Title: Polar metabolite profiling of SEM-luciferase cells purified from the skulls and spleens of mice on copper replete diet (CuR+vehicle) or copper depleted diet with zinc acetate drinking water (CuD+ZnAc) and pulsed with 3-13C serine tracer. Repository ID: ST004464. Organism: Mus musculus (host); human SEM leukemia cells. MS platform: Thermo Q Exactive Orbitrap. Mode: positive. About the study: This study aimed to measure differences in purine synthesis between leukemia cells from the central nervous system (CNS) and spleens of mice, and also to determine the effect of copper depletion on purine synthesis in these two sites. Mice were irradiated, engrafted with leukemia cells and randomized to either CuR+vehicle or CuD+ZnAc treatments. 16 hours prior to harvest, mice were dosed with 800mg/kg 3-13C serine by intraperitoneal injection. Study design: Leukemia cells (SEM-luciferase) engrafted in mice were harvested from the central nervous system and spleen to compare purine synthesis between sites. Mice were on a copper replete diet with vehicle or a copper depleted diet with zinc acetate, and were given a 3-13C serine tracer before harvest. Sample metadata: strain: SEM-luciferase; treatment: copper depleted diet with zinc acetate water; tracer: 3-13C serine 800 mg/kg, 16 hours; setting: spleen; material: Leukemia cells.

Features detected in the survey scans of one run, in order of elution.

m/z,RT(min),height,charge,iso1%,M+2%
205.080,10.27,1.9e5,-,-,-
118.090,10.27,9.0e4,-,-,-
185.183,10.27,8.2e4,-,-,-
273.030,10.29,3.1e5,-,-,-
378.084,10.29,1.5e5,-,-,-
237.011,10.29,1.5e5,-,-,-
301.041,10.29,1.2e5,-,-,-
365.088,10.29,9.2e4,-,-,-
437.067,10.31,3.0e5,-,-,-
303.036,10.31,2.6e5,-,-,-
340.071,10.31,2.0e5,-,-,-
313.018,10.31,1.4e5,-,-,-
267.188,10.31,1.1e5,-,-,-
217.079,10.31,1.0e5,-,-,-
388.011,10.31,1.0e5,-,-,-
198.112,10.31,8.9e4,-,-,-
249.102,10.31,8.4e4,-,-,-
210.059,10.33,5.8e5,-,-,-
348.040,10.33,2.3e5,-,-,-
349.071,10.33,1.4e5,-,-,-
269.203,10.33,1.3e5,-,-,-
331.063,10.33,1.2e5,-,-,-
389.061,10.33,1.2e5,-,-,-
156.029,10.33,1.1e5,-,-,-
432.255,10.33,9.8e4,-,-,-
305.039,10.35,1.8e5,-,-,-
319.050,10.35,1.6e5,-,-,-
196.096,10.35,1.1e5,-,-,-
390.045,10.35,1.1e5,-,-,-
360.123,10.35,1.0e5,-,-,-
82.013,10.35,8.3e4,-,-,-
181.008,10.37,4.3e5,-,-,-
333.031,10.37,3.0e5,-,-,-
165.050,10.37,2.5e5,-,-,-
313.055,10.37,2.2e5,-,-,-
393.990,10.37,2.1e5,-,-,-
200.040,10.37,1.7e5,-,-,-
304.055,10.37,1.2e5,-,-,-
155.081,10.37,1.0e5,-,-,-
127.050,10.37,9.1e4,-,-,-
